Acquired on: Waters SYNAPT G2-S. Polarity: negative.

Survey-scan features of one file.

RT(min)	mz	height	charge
6.95	513.233	6.3e2	-
7.03	457.244	7.8e2	-
7.03	341.197	7.6e2	-
7.03	501.270	7.2e2	-
7.03	325.202	5.0e2	-
7.03	501.307	4.2e2	-
7.09	507.183	9.1e2	-
7.09	213.150	6.8e2	-
7.09	443.266	5.4e2	-
7.09	323.186	4.7e2	-
7.17	195.139	1.2e3	-
7.17	499.255	9.9e2	-
7.17	419.264	6.5e2	-
7.17	455.265	6.5e2	-
7.23	509.198	1.0e3	-
7.23	357.193	4.6e2	-
7.23	212.002	3.2e2	-
7.29	423.227	1.5e3	-
7.29	146.961	5.1e2	-
7.29	609.359	4.7e2	-
7.29	367.212	3.7e2	-
7.29	517.337	2.6e2	-
7.37	469.243	1.2e3	-
7.37	337.164	1.0e3	-
7.37	277.142	8.4e2	-
7.37	491.322	8.2e2	-
7.37	479.264	5.1e2	-
7.37	457.280	3.9e2	-
7.37	352.167	2.8e2	-
7.37	424.223	2.6e2	-
7.43	491.226	1.5e3	-
7.43	467.230	1.0e3	-
7.43	503.322	7.6e2	1
7.43	395.171	7.4e2	-
7.43	445.279	6.4e2	-
7.43	459.258	6.3e2	-
7.43	307.156	4.9e2	-
7.43	242.942	4.4e2	-
7.51	371.206	7.1e2	-
7.51	239.084	6.7e2	-
